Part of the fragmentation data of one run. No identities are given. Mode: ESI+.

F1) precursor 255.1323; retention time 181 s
strong (>30%): 210.1035 121.0516 106.0251
medium (5-30%): 211.1069 195.1116 195.0773 194.0697 160.0447 151.1160 149.1002 139.0417 134.0258 132.0456 109.0615

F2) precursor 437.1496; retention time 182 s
strong (>30%): 435.2285
medium (5-30%): 333.0784 160.0119 113.9987 106.0251
weak (<5%): 259.0520 235.0768 225.1729 215.0582 213.0424 207.0669 201.0407 175.0581 173.0430

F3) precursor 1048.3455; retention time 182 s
strong (>30%): 1048.3463 890.3097 889.3090 730.2700 572.2314 571.2279 543.2326 540.1883 333.0772 160.0121
medium (5-30%): 731.2708 438.1709 398.1740 106.0251

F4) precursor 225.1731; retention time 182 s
strong (>30%): 225.1741 143.0844 107.0092 83.0405
medium (5-30%): 148.9905 144.0868 136.0492 135.0455 100.0706 60.9899
weak (<5%): 123.0441 108.0146 105.0018 95.0421

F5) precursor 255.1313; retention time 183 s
strong (>30%): 210.1033 121.0510 106.0249
medium (5-30%): 211.1071 195.0777 194.0702 160.0450 134.0251 132.0454 105.0296
weak (<5%): 133.0411 123.0435 109.0619 87.9777

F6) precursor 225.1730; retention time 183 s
strong (>30%): 225.1731 143.0845 135.0454 107.0097 83.0406
medium (5-30%): 148.9915 136.0503 100.0709 95.0068 91.0110 60.9891
weak (<5%): 144.0872 121.0275 108.0134

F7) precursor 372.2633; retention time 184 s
strong (>30%): 281.1574 267.1406 175.0829 161.0653 149.0636 135.0456 133.0506 133.0295 89.0161
medium (5-30%): 282.1618 219.1143 147.0477 121.0276 107.0093

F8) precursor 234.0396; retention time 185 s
strong (>30%): 206.0416 151.0001 71.0251 70.0168
medium (5-30%): 234.0408 133.0641 128.0329 124.0749 117.0325 107.0085 105.0296 91.0105 84.9666 82.0206

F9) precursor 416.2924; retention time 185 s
strong (>30%): 227.0842 199.0855 175.0837 171.0863 161.0658 133.0293 109.0617
medium (5-30%): 416.2981 325.1869 173.0678 147.0477 135.0455 133.0656 119.0479

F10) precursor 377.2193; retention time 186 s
strong (>30%): 281.1731
medium (5-30%): 377.2203 360.1638 282.1769 244.0913 119.0478 117.0325
weak (<5%): 375.2047 361.1640 265.1410 245.0940 143.0522 100.0705 91.0108

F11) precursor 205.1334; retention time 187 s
strong (>30%): 163.0814 147.0471
medium (5-30%): 164.0856 161.0648 148.0511 146.0401 145.0318 133.0302 121.0276 119.0469 119.0107 107.0088 105.0299 91.0112

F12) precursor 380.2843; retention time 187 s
strong (>30%): 281.1729 203.1177 119.0469
medium (5-30%): 360.1639 282.1768 244.1350 244.0905 190.0961 162.0973 145.0682 131.0499 117.0320 105.0300 91.0113

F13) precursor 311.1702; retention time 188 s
strong (>30%): 209.0931 135.0457
medium (5-30%): 237.0912 223.1106 210.0958 191.0796 181.0939 173.0674 153.0231 147.0474 123.0433 121.0639 119.0479 107.0090

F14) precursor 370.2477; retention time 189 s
strong (>30%): 343.0686 267.1406 235.1113 191.0800 149.0636 135.0452
medium (5-30%): 268.2448 253.1239 209.0928 173.0675 161.0657 147.0475 133.0510 121.0276

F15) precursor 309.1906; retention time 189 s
strong (>30%): 223.1103 209.0928 147.0475 135.0453
medium (5-30%): 235.1102 191.0801 173.0668 165.0603 153.0224 149.0638 145.0682 136.0487 119.0478 107.0090

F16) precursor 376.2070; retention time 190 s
strong (>30%): 376.2075 344.0720 157.0311
medium (5-30%): 374.1232 343.0683 290.1331 232.0854 158.0349 156.0444 127.0002 111.0025 97.9922
weak (<5%): 345.0753 175.0448

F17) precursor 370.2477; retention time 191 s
strong (>30%): 268.2451
medium (5-30%): 343.0687 269.2480 267.1409 235.1117 191.0802 173.0669 161.0658 149.0634 135.0455 133.0505
weak (<5%): 253.1237 209.0924 147.0479

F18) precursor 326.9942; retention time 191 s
strong (>30%): 98.9427
medium (5-30%): 193.0754 149.0999 145.0686 135.0822 133.0665 131.0502 121.0638 115.0160 109.0612 107.0455 95.0431 93.0273 81.0243

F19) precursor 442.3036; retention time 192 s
strong (>30%): 343.1934 265.1400
medium (5-30%): 344.1964 266.1434
weak (<5%): 267.1473 223.0905 195.0913 187.0842 157.0712 135.0826 133.0670 123.0434 119.0485 109.0607

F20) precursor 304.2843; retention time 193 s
strong (>30%): 304.2850 212.2133 91.0111
medium (5-30%): 302.1936 171.0884 147.0842 145.0691 135.0810 133.0647 131.0490 123.0796 119.0481 107.0454 93.0265

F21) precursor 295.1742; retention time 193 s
strong (>30%): 221.0941 193.0955 179.0780 175.0827 165.0245 161.0647 151.0793 147.0842 137.0251 133.0659 123.0433 123.0068 119.0483 100.9827

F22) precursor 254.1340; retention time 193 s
strong (>30%): 254.1347 122.0228 104.9934
medium (5-30%): 149.1012 135.0818 133.0657 121.0634 119.0484 105.0298 95.0442 93.0275 91.0107 79.0078 67.0053

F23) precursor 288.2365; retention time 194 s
strong (>30%): 227.1783 106.0463 88.0322
medium (5-30%): 270.2245 228.1819 157.0703 143.0515 129.0340 109.0617 107.0487 106.0254 95.0438 93.0275 70.0163

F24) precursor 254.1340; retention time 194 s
strong (>30%): 122.0233
medium (5-30%): 254.1346 149.1006 135.0824 133.0664 121.0629 109.0618 107.0458 105.0295 104.9935 91.0112 81.0243 79.0082 67.0053

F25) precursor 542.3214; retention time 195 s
strong (>30%): 184.0457
medium (5-30%): 542.3215 185.0489 124.9624 104.0662 101.0195
weak (<5%): 524.3120 288.2371 255.1584 254.1335 173.0412 157.0680 133.0499 86.0512

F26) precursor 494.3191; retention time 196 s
strong (>30%): 184.0458
medium (5-30%): 494.3204 185.0491 124.9634 104.0664 86.0524
weak (<5%): 476.3079 311.2440 258.0906

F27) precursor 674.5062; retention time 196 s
strong (>30%): 175.1039 117.0530 115.0366
medium (5-30%): 674.5065 359.2092 357.1918 341.1449 335.2081 291.1983 233.1527 176.1068 160.0122 118.0571 99.0390

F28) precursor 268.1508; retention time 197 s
strong (>30%): 268.1518 136.0411 119.0483 105.0302
medium (5-30%): 243.1545 147.0832 133.0658 122.0227 119.0124 107.0463 104.9926 93.0272 91.0105 67.0049

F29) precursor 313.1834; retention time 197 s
strong (>30%): 295.2112 277.1980 187.0841 149.0271 147.0834 133.0655 123.0431 121.0639 119.0481 109.0616 107.0461 104.9929 95.0435 93.0269

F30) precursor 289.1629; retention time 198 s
strong (>30%): 243.1536
medium (5-30%): 271.1513 244.1568 228.1286 213.1035 201.0654 185.1056 173.0669 145.0681
weak (<5%): 272.1556 241.1013 214.1091 200.1302

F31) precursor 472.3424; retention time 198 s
strong (>30%): 103.0348
medium (5-30%): 175.1044 163.1026 119.0329 104.0380 101.0550 87.0002
weak (<5%): 89.0160

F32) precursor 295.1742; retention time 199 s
strong (>30%): 209.0916 193.0966 175.0825 164.9881 161.0648 147.0833 133.0664 121.0628 119.0482 109.0619 105.0300
medium (5-30%): 135.0808 107.0457 95.0436

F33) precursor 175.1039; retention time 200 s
strong (>30%): 103.0339
medium (5-30%): 146.0598 131.0567 131.0143 129.0356 119.0481 118.0261 117.0329 104.0373 104.0067 95.0062 91.0103 87.0016 58.9983

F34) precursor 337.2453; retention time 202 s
strong (>30%): 103.0346
medium (5-30%): 175.1047 119.0325 104.0385 101.0546 86.9999
weak (<5%): 89.0166 83.0411

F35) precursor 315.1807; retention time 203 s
strong (>30%): 187.0846
medium (5-30%): 315.1805 227.1206 213.1031 209.1078 199.0862 188.0882 171.0508 157.0335 147.0479 145.0318 131.0499
weak (<5%): 269.1716 173.0670

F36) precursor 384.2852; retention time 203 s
strong (>30%): 382.3363 324.3121 103.0353
medium (5-30%): 325.3141 253.0858 164.0759 163.1010 119.0479 109.0614 107.0293 105.0301 104.9924 89.0168 86.9995

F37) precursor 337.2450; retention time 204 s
strong (>30%): 103.0345
medium (5-30%): 175.1038 123.0433 119.0328 101.0544 89.0166 87.0002
weak (<5%): 335.2061 173.1028 148.9904 145.0680 135.0822 133.0654 104.0391

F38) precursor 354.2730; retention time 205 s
strong (>30%): 103.0347
medium (5-30%): 163.1022 119.0327 101.0545 89.0155 86.9998
weak (<5%): 352.2857 107.0308 104.0390 83.0404 58.9977

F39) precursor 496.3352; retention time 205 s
strong (>30%): 184.0455
medium (5-30%): 496.3345 236.1273 185.0497 124.9631 104.0664 86.0524
weak (<5%): 493.2669 478.3219 313.2586 174.0990 133.0648

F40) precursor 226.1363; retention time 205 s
strong (>30%): 105.0295
medium (5-30%): 168.0626 155.0520 144.1038 139.0407 134.0613 105.0026 103.0133 95.0425 95.0079
weak (<5%): 145.0672 123.0420 121.0288 91.0133

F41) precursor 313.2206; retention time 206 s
strong (>30%): 313.2180 297.0213 249.2000 193.0750 187.0834 137.0607 119.0471 109.0612 95.0440 81.0242
medium (5-30%): 133.0662 123.0423 121.0633 105.0292

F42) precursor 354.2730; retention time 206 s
strong (>30%): 103.0347
medium (5-30%): 163.1020 104.0383 101.0551 89.0163 87.0003
weak (<5%): 352.2875 303.2175 275.2184 175.1059 119.0329 109.0614 107.0302 58.9988

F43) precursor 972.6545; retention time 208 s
strong (>30%): 972.6547 522.3489 277.1985 233.1685 177.0828 133.0503 89.0154
medium (5-30%): 955.6233 482.3580 321.2237 234.1738 184.0442 165.0607 160.0097

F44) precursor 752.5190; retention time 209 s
strong (>30%): 752.5197 277.1986 233.1683 177.0838 133.0508 89.0161
medium (5-30%): 735.4931 321.2284 278.2022 259.1866 234.1711 165.0609 147.0479 121.0276

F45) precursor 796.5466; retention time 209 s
strong (>30%): 796.5510 794.5352 793.5341 277.1982 233.1671 133.0512
medium (5-30%): 779.5167 419.2327 375.2031 321.2260 278.2030 177.0844 147.0477 89.0160

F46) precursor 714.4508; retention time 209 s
strong (>30%): 714.4511
medium (5-30%): 419.2330 375.2029
weak (<5%): 711.4510 420.2347 376.2112 361.2229 279.2144 241.0866 177.0618 149.0621 135.0448 133.0523 101.0193

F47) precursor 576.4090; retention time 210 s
strong (>30%): 277.1987 233.1684 165.0608 133.0507 121.0274 89.0161
medium (5-30%): 559.3833 447.2535 278.2020 234.1705 209.0926 177.0843 149.0637 147.0478

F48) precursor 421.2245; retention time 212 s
strong (>30%): 421.2265 419.2342 321.1290 221.0316 187.0853 148.9911 146.9490
medium (5-30%): 419.3359 418.3364 322.1317 245.1324 203.0204 188.0869 95.0434

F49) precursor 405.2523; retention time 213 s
strong (>30%): 405.2533
weak (<5%): 403.3073 403.2734 403.2332 402.3970 293.1222 231.0944 173.0422 148.9915 145.0681 133.0663 123.0433 109.0615 107.0460

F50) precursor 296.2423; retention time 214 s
strong (>30%): 296.2418 155.0544 135.0815 121.0641 119.0482 109.0616 107.0451 105.0298 95.0432 93.0268 91.0112 81.0246
medium (5-30%): 147.0834 133.0660

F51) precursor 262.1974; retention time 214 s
strong (>30%): 122.0236 104.9933
medium (5-30%): 262.1996 95.0066 91.0103 79.0088
weak (<5%): 246.1207 232.0954 231.0916 192.0653 123.0275 105.9972 80.0134 76.9920

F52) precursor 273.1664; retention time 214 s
strong (>30%): 255.1547 240.1295 225.1049
medium (5-30%): 273.1671 256.1580 241.1331 227.1572 226.1080 212.1319 197.1066 185.0686 157.0696
weak (<5%): 213.1362 129.0338

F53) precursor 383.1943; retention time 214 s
strong (>30%): 383.1948
medium (5-30%): 381.3232 380.3204 327.2376 327.1270 281.1176 267.1023
weak (<5%): 328.1338 282.1255 215.0998 109.0614 107.0457 105.0302 95.0453

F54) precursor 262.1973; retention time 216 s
strong (>30%): 122.0231 104.9932 79.0082
medium (5-30%): 262.1978 182.1268 165.9475 123.0251 105.9972 95.0075 76.9927
weak (<5%): 248.1368 233.1113 231.0942 182.9773

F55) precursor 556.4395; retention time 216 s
strong (>30%): 371.2174 177.0836 133.0508 89.0163
medium (5-30%): 554.3555 553.3529 372.2171 327.1895 283.1935 283.1588 276.2138 221.1168 173.1231 134.0556

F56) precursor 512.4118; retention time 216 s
strong (>30%): 327.1887 177.0835 133.0508 89.0165
medium (5-30%): 510.3367 509.3316 328.1910 285.2252 283.1579 239.1269 211.1814 134.0546 119.0473 108.9893

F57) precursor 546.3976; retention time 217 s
strong (>30%): 291.2145 247.1852 165.0611 133.0506 121.0276 89.0160
medium (5-30%): 403.2239 292.2194 285.2237 276.2146 248.1888 209.0928 177.0839 147.0476

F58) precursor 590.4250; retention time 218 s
strong (>30%): 588.3792 588.2322 587.3751 587.2278 291.2143 276.2156 247.1846 228.2098 177.0975 165.0605 147.0476 133.0501 121.0274 89.0159

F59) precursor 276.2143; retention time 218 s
strong (>30%): 136.0408 122.0229 119.0117 104.9931 93.0271
medium (5-30%): 276.2147 260.1362 247.0387 137.0442 95.0070 94.0303 91.0107 79.0080
weak (<5%): 76.9924

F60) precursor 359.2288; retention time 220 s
strong (>30%): 359.2286
medium (5-30%): 357.1200 329.1227 329.0818 328.0786 313.0534 246.1069 244.0917 117.0313
weak (<5%): 330.1255 314.0570 245.0964 243.0835 230.0743

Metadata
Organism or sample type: Pseudo-nitzschia multistriata
Acquired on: impact HD
Preparation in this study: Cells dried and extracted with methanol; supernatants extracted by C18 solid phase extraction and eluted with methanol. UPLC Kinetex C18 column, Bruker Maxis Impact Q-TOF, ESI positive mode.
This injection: material: culture supernatant (exometabolome); extract: methanol; C18 solid phase extraction
Project: Pseudo-nitzschia multistriata
Keywords: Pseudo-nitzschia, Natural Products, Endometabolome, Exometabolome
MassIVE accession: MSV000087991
